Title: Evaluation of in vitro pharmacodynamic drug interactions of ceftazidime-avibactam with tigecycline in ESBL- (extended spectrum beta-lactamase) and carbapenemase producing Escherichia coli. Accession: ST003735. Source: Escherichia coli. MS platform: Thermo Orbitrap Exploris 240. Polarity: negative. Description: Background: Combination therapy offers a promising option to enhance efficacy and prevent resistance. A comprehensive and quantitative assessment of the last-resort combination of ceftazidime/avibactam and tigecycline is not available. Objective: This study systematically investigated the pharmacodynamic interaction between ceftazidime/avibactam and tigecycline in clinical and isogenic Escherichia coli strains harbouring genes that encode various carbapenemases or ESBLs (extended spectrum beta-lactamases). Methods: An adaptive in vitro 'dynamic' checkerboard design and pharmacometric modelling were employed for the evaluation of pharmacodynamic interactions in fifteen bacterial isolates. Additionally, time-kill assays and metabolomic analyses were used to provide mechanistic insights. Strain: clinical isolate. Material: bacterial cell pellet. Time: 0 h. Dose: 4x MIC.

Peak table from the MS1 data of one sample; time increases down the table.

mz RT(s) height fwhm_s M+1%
600.0670 550 9.9e4 7 -
297.2437 550 9.1e4 61 -
121.0612 551 2.5e5 12 -
118.0511 551 1.5e5 13 -
180.0232 551 1.3e5 13 -
352.2136 553 2.5e5 22 -
235.1215 553 9.7e4 16 -
158.9892 553 9.5e4 123 -
140.9949 554 3.8e5 8 -
170.0920 554 1.3e5 103 -
61.9884 555 2.0e6 4 -
156.9910 555 8.3e5 13 -
143.9916 555 8.1e5 3 -
253.1448 555 1.0e5 13 -
293.1761 555 6.0e5 16 18
141.0400 555 3.1e5 4 -
85.0296 555 3.0e5 5 -
258.1824 555 2.0e5 5 -
266.0744 555 1.0e5 11 -
265.0751 556 2.2e6 19 9
119.0171 556 7.0e5 22 4
688.4921 556 1.6e5 9 42
303.0340 556 1.4e5 11 -
448.1503 556 9.8e4 10 -
61.9884 557 2.1e6 6 -
156.9910 557 9.4e5 3 -
307.0677 557 2.8e5 9 -
222.0304 557 2.5e5 12 17
167.0328 557 9.4e4 7 -
143.9915 557 8.4e5 2 -
141.0407 557 2.4e5 6 -
367.0893 557 1.7e5 9 -
121.0886 557 1.7e5 153 -
143.9916 559 7.5e5 14 3
73.0296 560 4.2e5 24 -
323.0448 560 2.8e5 12 -
140.9947 561 2.3e5 6 -
119.0172 562 5.4e5 11 -
141.0135 562 4.3e5 7 -
203.0233 562 1.4e5 48 -
146.9661 563 1.3e6 5 -
140.9937 563 2.0e5 3 -
286.1774 565 1.5e5 7 23
61.0181 565 2.1e6 11 -
141.0410 565 1.1e5 5 -
83.0252 566 5.2e5 17 -
129.9760 567 1.5e5 18 -
202.0265 567 1.2e5 127 -
156.9910 568 9.5e5 118 -
89.0245 570 3.8e5 15 -
83.0252 571 5.3e5 4 -
142.0203 571 1.3e6 4 1
73.0296 572 3.8e5 5 -
61.0182 573 2.0e6 3 -
213.0172 574 3.0e5 8 6
141.0390 575 9.8e4 4 -
61.0181 575 2.0e6 2 -
140.9943 575 1.3e5 7 -
73.0296 576 3.5e5 4 7
61.0182 577 2.1e6 5 -
92.0476 578 2.7e5 33 -
187.0978 578 1.0e5 7 -
142.0204 580 9.2e5 4 -
73.0296 580 3.7e5 4 -
201.0257 581 1.0e6 141 -
217.0032 581 7.2e5 144 -
142.0204 582 8.7e5 11 -
141.0205 582 1.9e5 9 -
141.0404 582 9.9e4 3 -
119.9471 583 2.3e5 19 -
89.0245 584 3.9e5 12 -
77.0286 585 1.6e6 4 -
73.0296 585 3.6e5 4 -
132.8680 585 2.8e5 20 -
83.0252 586 5.3e5 8 -
74.0248 586 2.9e5 3 3
162.0063 587 1.6e5 6 -
61.0181 588 2.0e6 3 -
159.0318 588 3.8e5 6 -
74.0248 588 3.4e5 4 3
172.9581 588 2.9e5 38 -
320.0477 588 1.3e5 16 -
180.9238 588 1.1e5 56 -
388.0744 588 1.0e5 15 10
119.9471 589 2.4e5 19 -
77.0286 590 1.9e6 8 -
83.0251 590 4.7e5 4 -
89.0245 590 4.1e5 16 -
203.0233 591 1.2e5 96 8
293.0288 591 9.5e4 18 -
145.0620 593 1.4e6 7 6
230.0396 593 7.4e5 7 6
227.0651 593 4.5e5 7 8
179.0563 593 2.9e5 23 7
132.8680 595 2.8e5 4 -
73.0296 598 3.8e5 5 -
134.8650 598 1.7e5 101 -
125.0433 599 3.2e5 3 -
179.0383 600 1.5e5 29 -
130.9924 600 1.6e5 7 -
